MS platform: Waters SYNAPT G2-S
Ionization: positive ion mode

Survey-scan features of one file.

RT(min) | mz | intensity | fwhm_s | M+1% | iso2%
16.04 | 236.057 | 4.5e2 | 2 | - | -
16.05 | 81.070 | 5.7e2 | 6 | - | -
16.05 | 219.007 | 3.6e2 | 15 | - | -
16.06 | 763.182 | 7.5e2 | 3 | 33 | -
16.06 | 178.057 | 4.5e2 | 4 | - | -
16.06 | 136.011 | 5.2e2 | 8 | - | -
16.08 | 503.031 | 3.7e2 | 4 | - | -
16.08 | 537.143 | 4.4e2 | 7 | - | -
16.11 | 980.224 | 6.2e2 | 5 | - | -
16.12 | 173.059 | 4.0e2 | 5 | - | -
16.12 | 444.043 | 7.7e2 | 6 | - | -
16.12 | 104.999 | 6.4e2 | 22 | - | -
16.13 | 136.009 | 4.9e2 | 4 | - | -
16.13 | 800.213 | 3.8e2 | 10 | - | -
16.13 | 613.160 | 3.6e2 | 3 | - | -
16.13 | 801.211 | 3.7e2 | 4 | - | -
16.15 | 338.037 | 4.0e2 | 5 | - | -
16.15 | 161.048 | 3.7e2 | 2 | - | -
16.15 | 982.222 | 3.8e2 | 6 | - | -
16.17 | 799.217 | 4.9e2 | 7 | - | -
16.19 | 713.036 | 4.3e2 | 4 | - | -
16.19 | 236.056 | 3.9e2 | 7 | - | -
16.20 | 337.085 | 7.4e2 | 5 | - | -
16.21 | 355.058 | 4.1e2 | 11 | - | -
16.21 | 950.233 | 6.3e2 | 3 | - | -
16.21 | 262.054 | 4.5e2 | 16 | - | -
16.21 | 298.168 | 4.5e2 | 1 | - | -
16.21 | 284.322 | 3.8e2 | 5 | - | -
16.22 | 688.168 | 4.9e2 | 5 | - | -
16.22 | 297.137 | 5.0e2 | 7 | - | -
16.23 | 295.122 | 5.1e2 | 2 | - | -
16.24 | 613.151 | 4.8e2 | 2 | - | -
16.24 | 984.242 | 4.4e2 | 3 | - | -
16.24 | 136.011 | 4.8e2 | 10 | - | -
16.24 | 178.055 | 4.4e2 | 2 | - | -
16.24 | 71.049 | 6.8e2 | 6 | - | -
16.24 | 132.015 | 3.7e2 | 2 | - | -
16.25 | 761.197 | 4.7e2 | 2 | - | -
16.26 | 762.183 | 7.3e2 | 9 | 55 | -
16.26 | 952.246 | 3.9e2 | 2 | - | -
16.27 | 361.353 | 7.7e2 | 8 | - | -
16.27 | 279.128 | 5.1e2 | 2 | - | -
16.27 | 214.246 | 4.5e2 | 1 | - | -
16.27 | 81.070 | 4.5e2 | 10 | - | -
16.27 | 1054.239 | 6.0e2 | 1 | - | -
16.27 | 538.141 | 3.8e2 | 12 | - | -
16.28 | 876.232 | 6.8e2 | 2 | - | -
16.28 | 93.000 | 6.6e2 | 11 | - | -
16.28 | 136.009 | 5.6e2 | 7 | - | -
16.33 | 551.609 | 4.9e2 | 10 | - | -
16.33 | 338.038 | 4.4e2 | 11 | - | -
16.37 | 761.197 | 5.3e2 | 3 | - | -
16.38 | 1130.255 | 4.2e2 | 5 | - | -
16.39 | 305.296 | 4.9e2 | 2 | - | -
16.43 | 337.085 | 6.7e2 | 23 | - | -
16.43 | 912.218 | 5.0e2 | 9 | - | -
16.43 | 538.141 | 4.5e2 | 2 | - | -
16.43 | 429.071 | 4.0e2 | 2 | - | -
16.44 | 113.004 | 6.5e2 | 13 | - | -
16.44 | 136.011 | 3.6e2 | 11 | - | -
16.46 | 361.356 | 4.4e2 | 4 | - | -
16.48 | 951.249 | 4.7e2 | 13 | - | -
16.48 | 1098.263 | 4.2e2 | 5 | - | -
16.50 | 334.324 | 5.6e2 | 6 | - | -
16.50 | 442.159 | 4.3e2 | 7 | - | -
16.55 | 442.048 | 4.2e2 | 6 | - | -
16.59 | 613.155 | 5.2e2 | 20 | - | -
16.59 | 687.176 | 7.7e2 | 7 | - | -
16.59 | 262.055 | 5.0e2 | 12 | - | -
16.59 | 81.071 | 3.8e2 | 8 | - | -
16.59 | 212.089 | 3.8e2 | 13 | - | -
16.60 | 911.219 | 4.8e2 | 3 | - | -
16.60 | 297.138 | 4.4e2 | 7 | - | -
16.60 | 614.157 | 3.8e2 | 1 | - | -
16.60 | 1133.269 | 4.4e2 | 2 | - | -
16.63 | 761.192 | 7.3e2 | 3 | - | -
16.63 | 1025.265 | 4.8e2 | 4 | - | -
16.63 | 986.219 | 4.5e2 | 5 | 65 | -
16.63 | 713.031 | 3.9e2 | 5 | - | -
16.67 | 1024.271 | 4.4e2 | 8 | - | -
16.67 | 242.275 | 4.0e2 | 2 | - | -
16.69 | 1171.291 | 8.0e2 | 11 | - | -
16.72 | 607.033 | 4.7e2 | 16 | - | -
16.72 | 762.190 | 4.2e2 | 6 | - | -
16.77 | 1026.247 | 4.2e2 | 9 | - | -
16.78 | 459.457 | 4.4e2 | 10 | - | -
16.79 | 538.141 | 5.0e2 | 5 | - | -
16.79 | 1100.268 | 7.0e2 | 14 | 46 | -
16.79 | 1025.265 | 4.0e2 | 8 | - | -
16.80 | 1060.242 | 8.6e2 | 16 | 28 | -
16.84 | 1169.296 | 8.4e2 | 8 | - | -
16.85 | 281.042 | 5.3e2 | 4 | - | -
16.86 | 985.232 | 5.2e2 | 5 | 27 | -
16.86 | 101.004 | 3.8e2 | 8 | - | -
16.88 | 762.182 | 7.5e2 | 9 | - | -
16.88 | 552.036 | 5.1e2 | 7 | - | -
16.92 | 340.037 | 3.9e2 | 9 | - | -
16.92 | 442.159 | 3.7e2 | 4 | - | -
16.93 | 1173.279 | 8.1e2 | 13 | - | -
16.93 | 242.275 | 3.9e2 | 9 | - | -
16.93 | 284.324 | 6.6e2 | 9 | 28 | -
16.93 | 836.208 | 4.4e2 | 3 | - | -
16.93 | 349.104 | 3.7e2 | 5 | - | -
16.94 | 874.233 | 6.1e2 | 4 | - | -
16.95 | 1060.246 | 6.6e2 | 6 | 43 | -
16.95 | 1024.261 | 6.4e2 | 11 | - | -
16.95 | 355.057 | 6.0e2 | 32 | 32 | -
16.96 | 182.185 | 4.3e2 | 4 | - | -
16.99 | 875.228 | 6.0e2 | 5 | - | -
16.99 | 1100.281 | 4.3e2 | 4 | - | -
17.01 | 909.231 | 3.9e2 | 6 | - | -
17.02 | 713.026 | 4.5e2 | 5 | - | -
17.02 | 607.034 | 4.4e2 | 15 | - | -
17.02 | 1192.045 | 4.0e2 | 3 | - | -
17.05 | 1059.255 | 7.7e2 | 2 | - | -
17.05 | 1174.282 | 6.5e2 | 5 | - | -
17.05 | 948.261 | 4.1e2 | 2 | - | -
17.07 | 119.015 | 6.5e2 | 5 | - | -
17.07 | 133.029 | 6.0e2 | 2 | - | -
17.07 | 1023.265 | 5.3e2 | 2 | - | -
17.07 | 713.034 | 4.9e2 | 7 | - | -
17.07 | 1059.228 | 3.9e2 | 5 | 72 | -
17.07 | 107.015 | 3.7e2 | 4 | - | -
17.07 | 984.232 | 7.6e2 | 7 | 31 | -
17.07 | 1174.294 | 6.2e2 | 7 | - | -
17.07 | 660.033 | 4.4e2 | 16 | - | -
17.07 | 763.179 | 3.8e2 | 4 | - | -
17.08 | 459.456 | 4.5e2 | 11 | - | -
17.11 | 1175.277 | 4.1e2 | 7 | - | -
17.11 | 161.046 | 3.8e2 | 1 | - | -
17.12 | 983.221 | 6.2e2 | 13 | 93 | -
17.12 | 337.082 | 4.5e2 | 7 | - | -
17.14 | 1058.257 | 6.7e2 | 5 | 87 | 41
17.14 | 1135.252 | 4.3e2 | 12 | - | -
17.15 | 136.010 | 3.9e2 | 2 | - | -
17.15 | 81.070 | 3.7e2 | 2 | - | -
17.16 | 835.207 | 8.3e2 | 2 | - | -
17.17 | 1098.278 | 7.4e2 | 5 | - | -
17.17 | 658.038 | 3.8e2 | 4 | - | -
17.17 | 1025.251 | 4.0e2 | 3 | - | -
17.17 | 876.216 | 3.9e2 | 6 | - | -
17.18 | 607.039 | 5.0e2 | 4 | - | -
17.18 | 1194.038 | 3.9e2 | 7 | - | -
17.22 | 1057.235 | 6.4e2 | 5 | - | -
17.24 | 762.185 | 8.5e2 | 8 | - | -
17.25 | 876.229 | 5.3e2 | 7 | - | -
17.25 | 614.151 | 4.9e2 | 10 | - | -
17.25 | 262.055 | 4.7e2 | 8 | - | -
17.25 | 1192.042 | 4.3e2 | 9 | - | -
17.25 | 1023.246 | 6.7e2 | 5 | - | -
17.25 | 251.029 | 3.9e2 | 7 | - | -
17.30 | 1024.258 | 6.2e2 | 13 | - | -
17.30 | 450.030 | 4.8e2 | 24 | - | -
17.30 | 258.271 | 3.7e2 | 9 | - | -
17.31 | 710.177 | 3.7e2 | 4 | - | -
17.31 | 1058.245 | 7.0e2 | 14 | - | -
17.31 | 1096.258 | 5.4e2 | 3 | - | -
17.31 | 71.050 | 4.8e2 | 2 | - | -
17.32 | 910.219 | 4.4e2 | 1 | - | -
17.33 | 614.158 | 4.2e2 | 5 | - | -
17.34 | 459.457 | 4.9e2 | 11 | - | -
17.34 | 660.034 | 3.6e2 | 4 | - | -
17.35 | 689.161 | 3.7e2 | 8 | - | -
17.35 | 550.037 | 3.7e2 | 3 | - | -
17.35 | 1174.284 | 4.6e2 | 5 | 33 | -
17.35 | 711.043 | 3.8e2 | 1 | - | -
17.36 | 951.243 | 3.9e2 | 3 | - | -
17.37 | 875.234 | 4.8e2 | 2 | - | -
17.37 | 983.240 | 8.2e2 | 1 | - | -
17.37 | 1023.266 | 7.4e2 | 2 | - | -
17.37 | 338.037 | 5.4e2 | 10 | - | -
17.37 | 1174.295 | 3.8e2 | 1 | - | -
17.37 | 355.059 | 6.1e2 | 1 | - | -
17.37 | 1134.249 | 3.7e2 | 1 | 40 | -
17.38 | 1021.268 | 7.8e2 | 2 | - | -
17.38 | 539.138 | 4.2e2 | 6 | - | -
17.38 | 689.169 | 4.1e2 | 9 | - | -
17.38 | 799.215 | 4.1e2 | 6 | - | -
17.38 | 240.261 | 7.2e2 | 7 | - | -
17.38 | 503.029 | 6.9e2 | 30 | - | -
17.39 | 688.175 | 5.0e2 | 8 | - | -
17.39 | 340.036 | 5.0e2 | 5 | - | -
17.43 | 1059.237 | 4.1e2 | 6 | - | -
17.46 | 837.197 | 3.7e2 | 15 | - | -
17.46 | 1133.268 | 5.0e2 | 6 | - | -
17.47 | 909.202 | 5.4e2 | 2 | 37 | -
17.51 | 1173.277 | 7.2e2 | 3 | - | -
17.51 | 605.028 | 4.3e2 | 4 | - | -
17.51 | 688.172 | 6.2e2 | 3 | - | -
17.51 | 609.030 | 4.4e2 | 4 | - | -
17.51 | 660.034 | 3.9e2 | 24 | - | -
17.51 | 538.141 | 7.3e2 | 5 | - | -
17.51 | 1024.245 | 6.6e2 | 2 | 49 | -
17.51 | 876.231 | 4.3e2 | 13 | - | -
17.52 | 607.034 | 6.0e2 | 5 | - | -
17.52 | 983.212 | 4.4e2 | 2 | - | -
17.52 | 459.457 | 5.8e2 | 11 | - | -
17.52 | 984.231 | 5.6e2 | 5 | - | -
17.52 | 911.211 | 4.7e2 | 3 | - | -
17.53 | 836.198 | 6.3e2 | 12 | - | -
17.53 | 713.034 | 5.7e2 | 10 | - | -
17.53 | 550.604 | 5.1e2 | 6 | - | -
17.53 | 338.035 | 5.1e2 | 3 | - | -
17.53 | 711.032 | 4.9e2 | 1 | - | -
17.53 | 337.087 | 4.1e2 | 1 | - | -
17.53 | 212.089 | 3.9e2 | 2 | - | -
17.53 | 1022.264 | 7.7e2 | 2 | - | -
17.53 | 950.228 | 6.7e2 | 2 | - | -
17.53 | 762.180 | 6.8e2 | 9 | - | -
17.53 | 182.186 | 4.6e2 | 3 | - | -
17.54 | 1173.284 | 7.9e2 | 3 | 41 | -
17.54 | 393.036 | 5.0e2 | 13 | - | -
17.54 | 495.042 | 6.0e2 | 19 | - | -
17.55 | 950.241 | 8.2e2 | 2 | - | -
17.55 | 1099.268 | 4.4e2 | 2 | - | -
17.55 | 104.999 | 4.3e2 | 3 | - | -
17.55 | 115.019 | 7.4e2 | 5 | - | -
17.56 | 442.037 | 3.7e2 | 3 | - | -
17.58 | 337.084 | 4.6e2 | 6 | - | -
17.59 | 442.157 | 3.8e2 | 10 | - | -
17.59 | 763.176 | 3.7e2 | 6 | - | -
17.59 | 1171.298 | 7.3e2 | 2 | - | -
17.59 | 285.324 | 3.7e2 | 1 | - | -
17.60 | 1057.232 | 5.1e2 | 4 | - | -
17.62 | 762.185 | 8.2e2 | 4 | 35 | -
17.62 | 1173.269 | 4.8e2 | 5 | - | -
17.62 | 1024.255 | 7.1e2 | 7 | 66 | -
17.62 | 876.222 | 6.1e2 | 4 | - | -
17.62 | 799.208 | 5.5e2 | 16 | - | -
17.62 | 487.485 | 4.7e2 | 10 | - | -
17.63 | 119.014 | 8.3e2 | 4 | - | -
17.63 | 284.323 | 5.8e2 | 3 | - | -
17.63 | 1132.268 | 5.6e2 | 4 | 51 | -
17.63 | 951.233 | 4.1e2 | 5 | 51 | -
17.63 | 801.210 | 3.7e2 | 3 | - | -
17.63 | 1172.294 | 7.0e2 | 4 | - | -
17.63 | 1024.262 | 5.2e2 | 4 | - | -
17.63 | 710.174 | 5.2e2 | 10 | 49 | -
17.68 | 875.234 | 4.5e2 | 6 | - | -
17.68 | 391.039 | 6.5e2 | 8 | - | -
17.68 | 71.049 | 4.7e2 | 4 | - | -
17.68 | 983.243 | 4.0e2 | 5 | - | -
17.69 | 1169.296 | 3.9e2 | 4 | - | -
17.70 | 715.030 | 4.9e2 | 6 | - | -
17.70 | 340.033 | 4.8e2 | 5 | - | -
17.70 | 877.218 | 4.1e2 | 7 | - | -
17.70 | 552.031 | 3.9e2 | 2 | - | -
17.70 | 1173.294 | 3.8e2 | 3 | - | -
17.70 | 1194.030 | 4.3e2 | 7 | - | -
17.70 | 951.243 | 3.8e2 | 5 | - | -
17.70 | 607.034 | 5.2e2 | 6 | - | -
17.71 | 835.205 | 6.6e2 | 3 | - | -
17.71 | 442.040 | 6.6e2 | 4 | - | -
17.71 | 251.026 | 4.8e2 | 4 | - | -
17.71 | 1099.265 | 4.0e2 | 11 | - | -
17.72 | 910.209 | 5.7e2 | 3 | - | -
17.72 | 550.605 | 5.2e2 | 12 | - | -
17.72 | 552.030 | 4.1e2 | 4 | - | -
17.73 | 495.045 | 5.0e2 | 2 | - | -
17.73 | 711.034 | 4.9e2 | 5 | - | -
17.73 | 909.226 | 3.9e2 | 3 | - | -
17.75 | 554.030 | 5.0e2 | 6 | - | -
17.75 | 1198.024 | 4.1e2 | 4 | - | -
17.75 | 505.025 | 3.7e2 | 5 | - | -
17.76 | 874.233 | 8.4e2 | 3 | - | -
17.76 | 487.483 | 3.8e2 | 4 | - | -
17.76 | 800.215 | 6.2e2 | 2 | - | -
17.76 | 263.096 | 4.9e2 | 11 | - | -
17.76 | 984.230 | 4.9e2 | 4 | - | -
17.76 | 262.054 | 4.0e2 | 4 | - | -
17.76 | 950.234 | 7.2e2 | 4 | 41 | -
17.77 | 658.036 | 5.4e2 | 2 | - | -
17.77 | 1022.269 | 5.0e2 | 2 | - | -
17.77 | 835.213 | 3.7e2 | 3 | - | -
17.77 | 1025.261 | 3.7e2 | 3 | - | -
17.79 | 1194.032 | 3.6e2 | 3 | - | -
17.79 | 711.039 | 4.6e2 | 2 | - | -
17.80 | 950.240 | 7.6e2 | 2 | - | -
17.80 | 910.203 | 4.4e2 | 2 | - | -
17.80 | 688.176 | 4.4e2 | 1 | - | -
17.80 | 1170.279 | 6.8e2 | 3 | - | -
17.80 | 607.030 | 5.6e2 | 2 | - | -
17.80 | 715.024 | 5.2e2 | 1 | - | -
17.81 | 761.195 | 5.1e2 | 3 | - | -
17.81 | 984.223 | 4.7e2 | 8 | - | -
17.81 | 948.228 | 5.5e2 | 3 | - | -
17.81 | 442.157 | 4.4e2 | 8 | - | -
17.82 | 539.140 | 4.8e2 | 2 | - | -
17.82 | 281.041 | 4.7e2 | 3 | - | -
17.82 | 161.047 | 4.0e2 | 3 | - | -
17.82 | 948.248 | 8.1e2 | 8 | - | -
17.82 | 242.277 | 4.9e2 | 5 | - | -
17.82 | 1172.297 | 3.7e2 | 2 | - | -
17.82 | 951.231 | 3.7e2 | 3 | - | -
17.83 | 515.516 | 8.5e2 | 5 | 18 | -
17.83 | 609.027 | 5.0e2 | 2 | - | -
17.83 | 442.042 | 5.3e2 | 9 | - | -
17.83 | 1022.244 | 6.1e2 | 2 | - | -
17.83 | 1058.248 | 5.6e2 | 8 | - | -
17.83 | 762.169 | 3.9e2 | 2 | - | -
17.86 | 1170.282 | 8.2e2 | 5 | - | -
17.86 | 1128.277 | 7.5e2 | 4 | - | -
17.86 | 614.152 | 6.8e2 | 11 | - | -
17.90 | 951.238 | 5.0e2 | 4 | - | -
17.90 | 251.028 | 4.5e2 | 6 | - | -
17.91 | 550.603 | 4.9e2 | 8 | - | -
17.91 | 603.037 | 4.0e2 | 3 | - | -
17.92 | 876.221 | 6.1e2 | 11 | - | -
17.92 | 104.999 | 4.3e2 | 4 | - | -
17.92 | 1192.038 | 4.2e2 | 5 | - | -
17.92 | 1194.030 | 3.8e2 | 4 | - | -
17.93 | 1171.296 | 7.7e2 | 5 | - | -
17.93 | 487.488 | 5.3e2 | 2 | - | -
17.93 | 391.042 | 4.3e2 | 3 | - | -
17.93 | 603.041 | 5.0e2 | 1 | - | -
17.93 | 1169.297 | 4.2e2 | 2 | - | -
17.93 | 713.031 | 7.1e2 | 6 | 30 | 50
17.93 | 984.227 | 5.2e2 | 10 | - | -
17.93 | 609.029 | 4.3e2 | 2 | - | -
17.93 | 550.037 | 3.9e2 | 13 | - | -
17.93 | 182.185 | 3.8e2 | 4 | - | -
17.94 | 1170.284 | 8.4e2 | 10 | - | -
17.96 | 688.166 | 8.4e2 | 2 | - | -
17.96 | 1173.292 | 4.4e2 | 5 | - | -
17.97 | 910.214 | 6.1e2 | 17 | - | -
17.97 | 1098.272 | 8.5e2 | 3 | - | -
17.97 | 263.097 | 5.2e2 | 16 | - | -
17.97 | 660.032 | 4.1e2 | 5 | - | -
17.97 | 836.200 | 8.1e2 | 2 | - | -
17.97 | 1170.295 | 6.5e2 | 4 | - | -
17.98 | 1095.276 | 8.6e2 | 3 | - | -
17.98 | 442.040 | 6.5e2 | 8 | - | -
17.98 | 552.038 | 4.4e2 | 3 | - | -
17.98 | 450.030 | 4.2e2 | 4 | - | -
17.98 | 1058.255 | 4.2e2 | 2 | - | -
17.98 | 551.608 | 4.0e2 | 1 | - | -
17.98 | 710.174 | 4.4e2 | 3 | - | -
17.99 | 603.039 | 4.2e2 | 1 | - | -
17.99 | 349.100 | 5.0e2 | 8 | - | -
18.00 | 1056.230 | 5.9e2 | 3 | - | -
18.00 | 251.025 | 5.5e2 | 3 | - | -
18.00 | 442.159 | 4.9e2 | 4 | - | -
18.00 | 324.182 | 3.6e2 | 4 | - | -
18.02 | 711.043 | 4.9e2 | 3 | - | -
18.02 | 876.226 | 6.6e2 | 3 | - | -
18.03 | 874.218 | 8.6e2 | 3 | - | -
18.03 | 1099.267 | 4.7e2 | 19 | - | -
18.03 | 1169.297 | 6.5e2 | 5 | - | -
18.04 | 984.231 | 6.2e2 | 6 | - | -
18.04 | 340.035 | 5.3e2 | 8 | - | -
18.04 | 515.506 | 4.0e2 | 2 | - | -
18.04 | 539.146 | 3.7e2 | 4 | - | -
18.05 | 336.090 | 5.8e2 | 1 | - | -
18.05 | 242.278 | 4.9e2 | 3 | - | -
18.05 | 263.098 | 4.8e2 | 28 | - | -
18.05 | 1057.254 | 7.6e2 | 1 | - | -
18.05 | 1194.038 | 4.5e2 | 5 | - | -
18.05 | 607.031 | 6.9e2 | 6 | - | -
18.05 | 338.038 | 6.4e2 | 16 | - | -
18.05 | 1025.251 | 4.9e2 | 4 | 63 | -
18.06 | 133.030 | 4.2e2 | 3 | - | -
18.06 | 281.042 | 4.2e2 | 14 | - | -
18.06 | 1097.281 | 7.2e2 | 2 | - | -
18.06 | 1172.271 | 6.1e2 | 3 | - | -
18.06 | 609.031 | 6.1e2 | 2 | - | -
18.06 | 115.019 | 5.5e2 | 5 | - | -
18.07 | 538.147 | 4.5e2 | 3 | - | -
18.08 | 161.041 | 7.3e2 | 6 | - | -
18.08 | 1171.301 | 4.3e2 | 6 | - | -
18.09 | 799.210 | 6.2e2 | 16 | - | -
18.09 | 71.049 | 4.8e2 | 16 | - | -
18.09 | 1095.256 | 4.5e2 | 5 | - | -
18.09 | 1196.027 | 4.3e2 | 4 | - | -
18.10 | 1131.262 | 8.5e2 | 10 | - | -
18.10 | 1023.266 | 6.5e2 | 4 | - | -
18.10 | 800.203 | 5.2e2 | 2 | 34 | -
18.12 | 240.262 | 7.8e2 | 4 | - | -
18.15 | 762.189 | 6.2e2 | 4 | - | -
18.15 | 263.096 | 3.9e2 | 2 | - | -
18.15 | 983.221 | 7.0e2 | 2 | - | -
18.15 | 1172.289 | 6.8e2 | 3 | 63 | -
18.16 | 393.034 | 5.2e2 | 15 | - | -
18.16 | 450.030 | 4.6e2 | 7 | - | -
18.16 | 1057.259 | 5.9e2 | 3 | - | -
18.16 | 715.031 | 4.8e2 | 5 | - | -
18.17 | 355.057 | 5.8e2 | 6 | - | -
18.17 | 1192.042 | 4.6e2 | 8 | - | -
18.17 | 1190.049 | 4.5e2 | 3 | - | -
18.19 | 1170.299 | 7.5e2 | 3 | - | -
18.19 | 391.036 | 4.9e2 | 7 | - | -
18.20 | 835.188 | 5.7e2 | 4 | 53 | -
18.20 | 801.209 | 5.0e2 | 3 | 57 | -
18.20 | 710.174 | 3.9e2 | 7 | - | -
18.21 | 800.209 | 5.7e2 | 3 | - | -
18.21 | 340.038 | 3.7e2 | 3 | - | -
18.21 | 1133.252 | 4.0e2 | 2 | - | -
18.21 | 751.197 | 3.7e2 | 2 | - | -
18.22 | 713.033 | 6.3e2 | 16 | - | -
18.22 | 1058.246 | 5.6e2 | 12 | 75 | -
18.22 | 1098.283 | 4.7e2 | 1 | - | -
